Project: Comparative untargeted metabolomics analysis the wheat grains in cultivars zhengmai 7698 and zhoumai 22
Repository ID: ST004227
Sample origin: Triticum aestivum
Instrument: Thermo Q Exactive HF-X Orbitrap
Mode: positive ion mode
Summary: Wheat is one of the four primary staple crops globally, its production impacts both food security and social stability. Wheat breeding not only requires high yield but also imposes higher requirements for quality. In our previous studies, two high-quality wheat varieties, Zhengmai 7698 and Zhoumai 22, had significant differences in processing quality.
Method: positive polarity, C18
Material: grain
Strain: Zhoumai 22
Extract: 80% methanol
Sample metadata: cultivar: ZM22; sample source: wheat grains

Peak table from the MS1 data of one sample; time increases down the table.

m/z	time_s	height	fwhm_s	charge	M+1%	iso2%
113.0235	5	3.9e6	4	-	-	-
113.0235	7	4.1e6	4	-	-	-
127.0390	12	6.0e6	3	-	-	-
113.0236	12	4.2e6	3	-	-	-
113.0236	20	4.2e6	8	-	-	-
127.0391	22	5.9e6	8	-	-	-
113.0235	24	4.1e6	7	-	-	-
136.0620	31	4.3e6	16	-	-	-
295.9281	31	2.6e7	1	-	-	-
248.9008	31	2.4e7	1	-	-	-
280.9269	31	2.3e7	1	-	-	-
182.9956	31	1.7e7	1	-	-	-
281.9124	31	1.7e7	1	-	-	-
197.0111	31	1.5e7	1	-	-	-
199.0115	31	1.2e7	1	-	-	-
260.9213	31	1.0e7	1	-	-	-
191.1183	31	9.0e6	9	-	-	-
336.9313	31	8.4e6	1	-	-	-
234.9219	31	7.0e6	3	-	-	-
261.9193	31	7.0e6	1	-	-	-
177.9930	31	6.9e6	1	-	-	-
168.0081	31	6.8e6	1	-	-	-
201.0071	31	6.2e6	2	-	-	-
207.1132	31	5.7e6	6	-	-	-
322.9157	31	5.6e6	1	-	-	-
221.5043	31	5.0e6	1	-	-	-
179.0367	31	4.8e6	1	-	-	-
322.9522	31	4.3e6	1	-	-	-
165.0207	31	3.8e6	1	-	-	-
127.0392	31	2.7e7	41	-	-	-
123.0443	31	1.6e7	6	-	-	-
113.0237	31	8.6e6	33	-	-	-
293.9343	31	5.0e6	3	-	-	-
293.9455	31	3.9e6	1	-	-	-
143.0018	32	2.0e7	3	-	-	-
175.0282	32	2.0e7	3	-	-	-
177.0437	32	1.4e7	3	-	-	-
153.0051	32	8.1e6	3	-	-	-
145.0174	32	7.8e6	3	-	-	-
261.1602	32	6.6e6	7	1	19	-
136.0045	32	5.6e6	3	-	-	-
247.0128	32	5.4e6	3	-	-	-
159.0504	32	3.9e6	4	-	-	-
133.0348	32	2.5e7	3	1	13	20
246.9443	32	2.1e7	2	-	-	-
167.0230	32	1.5e7	2	-	-	-
102.9707	32	1.4e7	3	-	-	-
181.0387	32	1.3e7	3	-	-	-
127.0351	32	7.7e6	4	-	-	-
278.9708	32	7.6e6	2	-	-	-
185.0422	32	7.5e6	31	-	-	-
163.0281	32	6.3e6	3	-	-	-
139.0547	32	6.1e6	3	-	-	-
214.9179	32	5.7e6	2	-	-	-
161.0125	32	5.5e6	3	-	-	-
216.9115	32	5.3e6	3	-	-	-
177.0075	32	4.9e6	3	-	-	-
264.9549	32	4.5e6	2	-	-	-
131.0019	32	4.5e6	2	-	-	-
125.0392	32	1.8e7	3	-	-	-
248.9377	32	1.3e7	2	-	-	-
221.1288	33	2.6e7	18	1	14	-
304.2615	33	1.9e7	2	1	19	-
366.2321	33	4.9e6	1	-	-	-
196.0033	34	2.2e7	9	1	3	-
173.0291	34	1.4e7	7	1	4	-
161.9815	34	3.9e6	36	-	-	-
153.0548	34	1.0e7	36	1	9	-
124.0396	34	4.9e6	36	-	-	-
117.0550	36	4.6e6	35	-	-	-
159.0134	37	8.6e6	39	-	-	-
111.0444	37	5.6e6	47	1	7	-
115.0393	38	4.4e6	38	-	-	-
129.0548	39	5.7e6	11	-	-	-
145.0496	40	7.3e6	41	1	8	11
149.9612	42	2.2e7	7	-	-	-
139.0392	42	6.4e6	10	1	8	-
205.1339	43	1.6e7	41	1	13	-
125.0236	43	3.7e6	48	-	-	-
149.9612	45	2.7e7	5	-	-	-
181.9874	45	1.3e7	34	1	3	-
169.0500	45	4.4e6	40	-	-	-
199.0605	46	1.3e7	39	-	-	-
155.0704	48	8.4e6	40	1	10	-
129.0548	48	5.2e6	7	-	-	-
132.9585	50	1.7e7	7	-	-	-
139.0391	50	6.4e6	29	-	-	-
149.9611	50	2.8e7	8	-	-	-
118.0866	54	1.3e7	35	-	-	-
149.9611	55	2.9e7	4	-	-	-
144.9976	55	5.5e6	33	-	-	-
140.0469	55	4.6e6	39	-	-	-
129.0548	56	4.4e6	9	-	-	-
136.9534	59	8.6e6	35	-	-	-
175.9769	60	6.4e6	30	1	6	-
227.9386	60	5.7e6	29	-	-	-
189.9926	61	1.7e7	33	-	-	-
167.9718	61	1.2e7	29	-	-	-
176.9847	61	5.8e6	38	-	-	-
135.9455	61	5.7e6	27	-	-	-
140.0682	61	5.7e6	34	-	-	-
177.9564	63	7.3e6	31	-	-	-
118.9429	64	8.9e6	34	-	-	-
120.9813	66	5.1e6	27	-	-	-
179.9829	67	9.2e6	6	-	-	-
177.0246	67	5.7e6	6	-	-	-
153.9671	68	2.8e7	6	-	-	-
146.0354	68	2.7e7	6	1	14	6
152.9693	68	2.0e7	6	-	-	-
163.0452	68	1.9e7	6	1	12	17
135.9565	68	1.9e7	6	-	-	-
139.9515	68	1.7e7	6	1	5	-
253.9319	68	1.6e7	4	1	14	14
165.0246	68	1.5e7	6	1	13	15
134.0354	68	1.4e7	6	1	11	-
167.9829	68	1.4e7	6	-	-	-
151.0452	68	1.1e7	6	1	16	18
114.9879	68	1.1e7	6	1	14	-
138.9537	68	1.1e7	6	-	-	-
121.9411	68	1.1e7	6	-	-	-
263.9416	68	1.0e7	6	1	15	13
107.0012	68	9.6e6	6	-	-	-
267.9475	68	9.5e6	4	1	30	15
235.9213	68	9.2e6	4	-	-	-
235.9467	68	8.9e6	6	1	17	16
134.9588	68	8.8e6	6	-	-	-
161.0296	68	8.4e6	6	1	12	-
187.0818	68	8.4e6	5	1	11	15
185.0661	68	7.7e6	5	1	15	13
154.9648	68	7.6e6	6	-	-	-
178.9851	68	6.8e6	6	-	-	-
131.0555	68	6.5e6	6	1	15	15
128.0250	68	6.4e6	6	-	-	-
161.9725	68	5.6e6	5	-	-	-
231.0352	68	5.6e6	6	1	15	17
221.9310	68	5.4e6	6	1	16	15
234.9237	68	5.4e6	4	-	-	-
249.9259	68	5.3e6	6	1	17	23
193.9987	68	5.3e6	6	-	-	-
140.9490	68	5.0e6	6	-	-	-
120.9432	68	4.9e6	6	-	-	-
190.9889	68	4.8e6	5	-	-	-
249.9370	68	4.5e6	5	-	-	-
191.0402	68	4.1e6	6	-	-	-
168.9804	68	4.0e6	6	-	-	-
161.0660	68	2.8e7	6	1	12	15
137.0296	68	2.4e7	6	1	15	21
151.0089	68	2.2e7	6	1	13	18
200.9733	68	1.9e7	4	1	25	33
117.0399	68	1.4e7	6	1	15	17
247.0151	68	1.2e7	4	1	29	26
102.0096	68	1.1e7	5	1	8	-
160.0511	68	9.8e6	5	1	13	9
165.0610	68	9.1e6	6	1	11	14
129.0398	68	8.0e6	5	1	13	17
123.0141	68	7.7e6	6	-	-	-
214.9889	68	7.7e6	4	1	23	25
106.0045	68	7.3e6	5	-	-	-
177.0610	68	7.1e6	6	-	-	-
261.0308	68	6.9e6	4	1	27	26
286.9586	68	5.9e6	4	-	-	-
259.0151	68	5.3e6	4	1	22	23
175.0454	68	4.1e6	6	-	-	-
179.0766	68	3.8e6	5	-	-	-
134.9962	69	1.5e7	6	1	7	-
216.9509	69	1.1e7	5	1	12	12
120.9812	69	1.0e7	4	-	-	-
116.9862	70	1.5e7	5	-	-	-
143.0017	70	6.7e6	5	-	-	-
234.9614	70	6.6e6	5	-	-	-
161.0123	70	4.6e6	5	-	-	-
161.1286	70	1.6e7	4	1	9	-
102.9707	70	1.3e7	5	-	-	-
126.0916	70	7.5e6	4	-	-	-
148.9760	70	4.9e6	5	-	-	-
133.0973	71	4.7e6	3	-	-	-
131.1293	72	1.3e7	4	-	-	-
309.1658	72	4.3e6	3	-	-	-
156.0422	72	4.3e6	5	-	-	-
236.9051	73	1.3e7	2	-	-	-
336.8438	73	1.3e7	3	-	-	-
404.8277	73	8.7e6	2	1	18	44
572.7510	73	5.3e6	2	-	-	-
354.8164	73	3.7e6	2	-	-	-
223.0248	73	1.5e7	3	-	-	-
488.7893	73	1.2e7	2	1	16	48
390.9474	73	5.5e6	2	-	-	-
237.0404	73	4.5e6	2	-	-	-
656.7124	73	3.7e6	2	-	-	-
442.7961	73	2.8e7	3	1	7	38
546.7278	73	2.3e7	3	1	9	13
231.9887	73	1.8e7	4	1	6	14
710.6540	73	1.8e7	3	1	21	70
294.8433	73	1.6e7	3	-	-	-
610.7189	73	1.4e7	3	1	9	55
358.8348	73	1.4e7	5	-	-	-
794.6152	73	1.3e7	2	1	38	79
878.5764	73	1.1e7	2	1	55	105
462.7660	73	9.8e6	3	-	-	-
190.9121	73	9.2e6	3	-	-	-
